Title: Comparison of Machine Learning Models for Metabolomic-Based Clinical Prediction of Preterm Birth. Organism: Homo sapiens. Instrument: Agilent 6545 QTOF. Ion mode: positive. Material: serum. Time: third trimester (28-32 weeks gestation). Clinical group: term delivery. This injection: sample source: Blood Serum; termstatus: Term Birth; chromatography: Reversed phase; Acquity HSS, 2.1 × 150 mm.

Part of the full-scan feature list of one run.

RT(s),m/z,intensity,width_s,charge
109,321.016,4.3e2,4,-
109,169.057,1.4e3,6,-
109,344.133,6.2e2,7,-
109,203.139,5.6e2,5,-
110,189.052,4.4e2,6,-
111,201.073,9.3e2,11,-
111,95.026,8.7e2,6,-
111,284.111,5.0e2,20,-
111,151.096,1.7e3,6,-
111,147.052,4.6e2,6,-
112,255.084,5.2e2,9,-
112,217.098,1.2e3,14,-
112,168.123,4.9e2,7,-
113,143.067,2.1e3,6,-
113,97.968,7.2e2,95,-
113,275.109,9.2e2,10,-
113,90.008,6.7e2,52,-
114,187.057,1.4e3,6,-
114,259.078,9.9e2,8,-
114,293.146,1.2e3,6,-
114,193.997,1.0e3,42,-
114,157.047,7.1e2,7,-
115,223.105,1.3e3,9,-
115,210.074,1.1e3,8,-
115,196.095,1.2e3,7,-
115,269.185,1.0e3,6,-
115,116.016,9.2e2,6,-
116,213.052,6.1e2,6,-
116,119.090,4.8e2,13,-
117,171.020,1.9e3,7,-
117,147.002,1.5e3,7,-
118,100.076,1.1e3,11,-
118,88.932,7.9e2,55,-
118,149.038,4.6e2,7,-
118,231.084,2.5e3,7,-
118,273.094,8.8e2,12,-
118,217.038,5.4e2,7,-
119,139.034,2.0e3,6,-
119,113.523,1.6e3,7,-
119,166.040,5.3e2,4,-
119,90.091,1.3e3,12,-
119,181.058,6.9e2,7,-
119,277.059,6.6e2,7,-
120,231.017,7.0e2,7,-
120,246.206,6.3e2,8,-
120,93.010,4.8e2,7,-
120,141.072,1.2e3,11,-
120,154.085,4.2e2,10,-
120,204.123,2.5e3,6,-
120,182.079,6.6e2,8,-
121,183.063,8.5e2,7,-
121,217.154,1.9e3,12,-
121,247.072,1.8e3,7,-
121,418.192,6.0e2,5,-
122,88.075,6.0e2,8,-
123,239.077,5.5e2,8,-
123,262.128,5.4e2,17,-
123,234.133,1.9e3,13,-
123,239.175,6.4e2,6,-
124,170.154,4.9e2,7,-
124,152.107,4.3e2,5,-
125,159.065,4.9e2,7,-
126,144.048,1.4e3,4,-
126,188.128,4.3e2,9,-
127,123.092,4.2e2,36,-
127,127.073,9.5e2,6,-
127,122.097,8.1e2,9,-
127,104.008,6.1e2,154,-
128,316.136,7.1e2,5,-
128,189.043,1.2e3,6,-
128,61.007,9.9e2,53,-
130,215.089,9.4e2,14,-
130,242.100,5.3e2,7,-
130,166.047,4.4e2,13,-
130,187.094,2.7e3,6,-
131,227.052,7.5e2,6,-
131,164.920,6.7e2,47,-
131,132.053,5.0e2,7,-
131,191.079,1.9e3,7,-
131,124.076,5.7e2,8,-
132,240.084,6.1e2,8,-
132,162.091,5.8e2,8,-
132,101.060,5.4e2,6,-
133,124.028,1.1e3,6,-
133,186.074,5.7e2,6,-
134,99.044,9.2e2,6,-
134,320.095,8.4e2,8,-
134,155.001,1.5e3,5,-
134,247.049,7.9e2,6,-
134,98.518,6.3e2,6,-
134,139.036,1.0e3,8,-
134,177.949,4.8e2,35,-
135,228.969,6.3e2,56,-
135,201.073,4.9e2,6,-
135,157.047,1.8e3,7,-
137,171.063,1.9e3,20,-
137,204.123,1.1e3,6,-
137,142.939,6.3e2,31,-
137,228.066,5.6e2,8,-
138,943.988,4.3e2,50,-
